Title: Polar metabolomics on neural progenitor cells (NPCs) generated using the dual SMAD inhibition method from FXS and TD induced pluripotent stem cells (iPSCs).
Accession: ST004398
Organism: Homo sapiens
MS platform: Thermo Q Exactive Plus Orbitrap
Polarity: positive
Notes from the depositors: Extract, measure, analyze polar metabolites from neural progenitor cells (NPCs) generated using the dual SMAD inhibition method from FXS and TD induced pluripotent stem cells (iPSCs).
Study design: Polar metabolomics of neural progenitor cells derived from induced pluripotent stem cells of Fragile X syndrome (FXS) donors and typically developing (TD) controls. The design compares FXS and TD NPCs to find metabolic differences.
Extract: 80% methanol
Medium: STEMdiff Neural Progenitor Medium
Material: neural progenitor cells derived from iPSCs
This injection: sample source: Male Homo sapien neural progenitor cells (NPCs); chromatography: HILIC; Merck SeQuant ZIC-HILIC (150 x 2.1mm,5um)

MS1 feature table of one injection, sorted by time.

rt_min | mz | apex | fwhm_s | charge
10.21 | 141.091 | 5.4e4 | 21 | -
10.21 | 544.457 | 5.2e4 | 21 | -
10.21 | 305.001 | 5.1e4 | 6 | -
10.21 | 150.091 | 4.7e4 | 21 | -
10.23 | 427.095 | 1.3e5 | 10 | -
10.23 | 243.074 | 1.0e5 | 23 | -
10.23 | 88.040 | 8.7e4 | 14 | -
10.23 | 85.048 | 7.9e4 | 13 | -
10.23 | 230.175 | 5.0e4 | 16 | -
10.23 | 200.128 | 4.9e4 | 10 | -
10.25 | 102.055 | 4.1e5 | 17 | -
10.25 | 378.187 | 1.5e5 | 13 | -
10.25 | 446.117 | 1.1e5 | 9 | -
10.25 | 523.021 | 8.2e4 | 9 | -
10.25 | 85.040 | 6.4e4 | 59 | -
10.28 | 158.045 | 3.8e5 | 11 | -
10.28 | 241.082 | 2.2e5 | 11 | -
10.28 | 447.039 | 1.8e5 | 13 | -
10.28 | 404.202 | 1.1e5 | 13 | -
10.28 | 609.188 | 1.0e5 | 7 | -
10.28 | 70.130 | 9.8e4 | 6 | -
10.28 | 392.166 | 9.4e4 | 11 | -
10.28 | 136.039 | 9.0e4 | 9 | -
10.28 | 368.093 | 7.2e4 | 7 | -
10.28 | 81.616 | 5.9e4 | 9 | -
10.28 | 87.538 | 5.3e4 | 9 | -
10.28 | 241.180 | 5.2e4 | 36 | -
10.28 | 115.050 | 5.1e4 | 21 | -
10.30 | 277.103 | 6.3e5 | 11 | 1
10.30 | 269.077 | 2.7e5 | 11 | -
10.30 | 208.982 | 1.8e5 | 17 | -
10.30 | 349.062 | 1.8e5 | 13 | -
10.30 | 408.161 | 1.5e5 | 13 | -
10.30 | 245.077 | 1.1e5 | 10 | -
10.30 | 140.995 | 1.1e5 | 17 | -
10.30 | 425.044 | 9.1e4 | 10 | -
10.30 | 391.182 | 8.1e4 | 11 | -
10.30 | 76.274 | 7.9e4 | 9 | -
10.30 | 156.150 | 5.2e4 | 16 | -
10.30 | 167.118 | 4.1e4 | 13 | -
10.33 | 187.000 | 3.1e5 | 14 | -
10.33 | 263.087 | 2.9e5 | 16 | -
10.33 | 509.155 | 1.3e5 | 10 | -
10.33 | 366.150 | 1.2e5 | 13 | -
10.33 | 165.077 | 6.9e4 | 283 | -
10.33 | 182.092 | 6.3e4 | 37 | -
10.33 | 135.067 | 5.2e4 | 20 | -
10.33 | 545.003 | 5.1e4 | 6 | -
10.33 | 195.077 | 5.0e4 | 7 | -
10.33 | 350.228 | 5.0e4 | 11 | -
10.33 | 213.185 | 5.0e4 | 10 | -
10.33 | 82.066 | 4.5e4 | 10 | -
10.33 | 197.154 | 4.5e4 | 26 | -
10.35 | 404.025 | 1.5e5 | 10 | -
10.35 | 230.964 | 9.0e4 | 14 | -
10.35 | 171.157 | 4.6e4 | 17 | -
10.37 | 83.061 | 5.8e5 | 200 | -
10.37 | 414.884 | 6.0e4 | 19 | -
10.37 | 99.067 | 5.9e4 | 53 | -
10.37 | 105.034 | 5.3e4 | 26 | -
10.37 | 216.123 | 4.8e4 | 17 | -
10.37 | 109.065 | 4.4e4 | 16 | -
10.37 | 143.118 | 4.1e4 | 9 | -
10.37 | 228.196 | 3.8e4 | 17 | -
10.37 | 236.149 | 3.7e4 | 9 | -
10.40 | 262.139 | 1.8e5 | 11 | -
10.40 | 81.070 | 6.4e4 | 51 | -
10.40 | 286.959 | 5.9e4 | 13 | -
10.40 | 191.093 | 5.8e4 | 109 | -
10.40 | 358.876 | 5.5e4 | 11 | -
10.40 | 271.227 | 4.5e4 | 16 | -
10.42 | 290.146 | 2.5e5 | 13 | -
10.42 | 300.983 | 1.6e5 | 43 | -
10.42 | 158.922 | 6.8e4 | 19 | -
10.42 | 436.866 | 5.8e4 | 17 | -
10.42 | 278.881 | 3.5e4 | 14 | -
10.44 | 291.082 | 5.1e5 | 10 | 1
10.44 | 134.045 | 2.3e5 | 10 | -
10.44 | 313.064 | 2.1e5 | 10 | -
10.44 | 380.858 | 1.1e5 | 23 | -
10.44 | 322.965 | 5.0e4 | 17 | -
10.44 | 440.825 | 4.2e4 | 7 | -
10.47 | 395.086 | 4.1e5 | 11 | -
10.47 | 290.098 | 9.0e4 | 21 | -
10.47 | 249.072 | 8.3e4 | 7 | -
10.47 | 993.504 | 5.0e4 | 10 | -
10.47 | 105.070 | 4.8e4 | 19 | -
10.47 | 127.050 | 4.4e4 | 16 | -
10.49 | 175.144 | 5.9e5 | 22 | 1
10.49 | 261.037 | 2.2e5 | 11 | -
10.49 | 484.277 | 6.3e4 | 10 | -
10.49 | 212.085 | 4.9e4 | 14 | -
10.49 | 112.112 | 4.8e4 | 13 | -
10.49 | 122.097 | 4.8e4 | 22 | -
10.49 | 280.984 | 4.8e4 | 19 | -
10.52 | 710.077 | 5.5e5 | 16 | -
10.52 | 709.791 | 4.9e5 | 17 | -
10.52 | 710.220 | 3.5e5 | 19 | -
10.52 | 621.193 | 2.6e5 | 14 | 2
10.52 | 621.443 | 2.5e5 | 20 | -
10.52 | 262.907 | 1.8e5 | 21 | -
10.52 | 827.754 | 8.8e4 | 19 | 3
10.52 | 322.874 | 6.7e4 | 16 | -
10.52 | 183.975 | 5.8e4 | 17 | -
10.52 | 217.950 | 4.8e4 | 16 | -
10.54 | 142.948 | 6.6e5 | 24 | -
10.54 | 203.007 | 4.3e5 | 47 | -
10.54 | 710.363 | 2.9e5 | 11 | -
10.54 | 621.318 | 2.6e5 | 14 | -
10.54 | 340.081 | 2.5e5 | 10 | -
10.54 | 330.073 | 2.3e5 | 36 | -
10.54 | 710.506 | 1.7e5 | 11 | -
10.54 | 709.648 | 1.5e5 | 14 | 1
10.54 | 300.892 | 1.5e5 | 21 | -
10.54 | 218.984 | 1.2e5 | 60 | -
10.54 | 164.930 | 1.2e5 | 23 | -
10.54 | 379.916 | 9.7e4 | 23 | -
10.54 | 458.848 | 6.8e4 | 14 | -
10.54 | 221.017 | 5.8e4 | 43 | -
10.54 | 210.149 | 5.3e4 | 10 | -
10.56 | 709.934 | 5.6e5 | 17 | -
10.56 | 621.569 | 1.9e5 | 19 | -
10.56 | 827.921 | 1.7e5 | 11 | 3
10.56 | 220.925 | 1.3e5 | 22 | -
10.56 | 201.973 | 1.1e5 | 23 | -
10.56 | 281.939 | 6.5e4 | 19 | -
10.56 | 115.055 | 3.9e4 | 11 | -
10.59 | 260.020 | 1.3e5 | 10 | -
10.59 | 257.006 | 1.1e5 | 13 | -
10.59 | 621.819 | 7.7e4 | 13 | -
10.59 | 174.149 | 4.4e4 | 13 | -
10.59 | 300.202 | 3.8e4 | 11 | -
10.61 | 122.007 | 5.8e4 | 30 | -
10.61 | 146.154 | 5.0e4 | 37 | -
10.61 | 223.955 | 4.3e4 | 14 | -
10.61 | 115.050 | 4.1e4 | 13 | -
10.64 | 303.921 | 4.6e4 | 13 | -
10.64 | 168.138 | 4.1e4 | 16 | -
10.64 | 154.123 | 4.1e4 | 9 | -
10.66 | 164.093 | 6.9e4 | 129 | -
10.66 | 278.987 | 6.2e4 | 9 | -
10.66 | 365.105 | 6.1e4 | 46 | -
10.66 | 106.087 | 5.7e4 | 102 | -
10.66 | 171.157 | 4.5e4 | 50 | -
10.66 | 436.342 | 4.1e4 | 10 | -
10.68 | 206.152 | 3.2e5 | 17 | -
10.68 | 165.091 | 5.9e4 | 109 | -
10.68 | 124.112 | 5.8e4 | 33 | -
10.68 | 150.066 | 4.8e4 | 19 | -
10.68 | 112.112 | 4.7e4 | 11 | -
10.71 | 440.187 | 1.6e5 | 10 | -
10.73 | 454.203 | 3.2e5 | 10 | 1
10.73 | 382.182 | 2.6e5 | 10 | -
10.73 | 733.106 | 1.2e5 | 14 | -
10.73 | 293.134 | 6.3e4 | 11 | -
10.73 | 182.118 | 5.6e4 | 26 | -
10.73 | 212.105 | 5.2e4 | 16 | -
10.73 | 258.110 | 5.1e4 | 14 | -
10.73 | 177.113 | 4.2e4 | 16 | -
10.75 | 259.092 | 3.1e5 | 10 | -
10.75 | 248.076 | 3.1e5 | 10 | -
10.75 | 146.165 | 2.6e5 | 19 | -
10.75 | 657.122 | 2.0e5 | 14 | -
10.75 | 89.108 | 1.6e5 | 21 | -
10.75 | 380.241 | 8.0e4 | 153 | -
10.75 | 590.090 | 7.6e4 | 9 | -
10.75 | 399.144 | 7.1e4 | 40 | -
10.75 | 448.290 | 6.8e4 | 125 | -
10.75 | 691.061 | 5.1e4 | 7 | -
10.75 | 735.099 | 4.9e4 | 7 | -
10.78 | 309.165 | 4.6e5 | 11 | 1
10.78 | 669.079 | 4.6e5 | 11 | 1
10.78 | 188.176 | 2.8e5 | 52 | -
10.78 | 651.115 | 2.4e5 | 13 | 1
10.78 | 308.082 | 2.2e5 | 7 | 2
10.78 | 484.117 | 2.1e5 | 11 | -
10.78 | 70.571 | 1.3e5 | 9 | -
10.78 | 206.654 | 7.9e4 | 29 | -
10.78 | 153.288 | 7.9e4 | 9 | -
10.78 | 320.109 | 6.8e4 | 9 | -
10.80 | 262.051 | 2.8e5 | 17 | -
10.80 | 657.149 | 1.4e5 | 11 | -
10.80 | 285.069 | 1.0e5 | 14 | -
10.80 | 755.090 | 7.6e4 | 11 | -
10.80 | 179.049 | 6.1e4 | 63 | -
10.80 | 306.075 | 6.1e4 | 33 | -
10.83 | 107.061 | 2.1e5 | 6 | -
10.83 | 215.154 | 1.4e5 | 11 | -
10.83 | 380.075 | 7.5e4 | 9 | -
10.83 | 250.051 | 6.3e4 | 14 | -
10.83 | 310.096 | 5.9e4 | 70 | -
10.83 | 138.091 | 5.5e4 | 20 | -
10.83 | 181.122 | 5.4e4 | 40 | -
10.83 | 389.345 | 5.1e4 | 101 | -
10.83 | 223.154 | 4.4e4 | 11 | -
10.83 | 184.082 | 4.1e4 | 10 | -
10.85 | 245.077 | 4.1e5 | 11 | -
10.85 | 711.126 | 1.7e5 | 9 | -
10.85 | 287.027 | 8.1e4 | 10 | -
10.85 | 212.105 | 6.7e4 | 21 | -
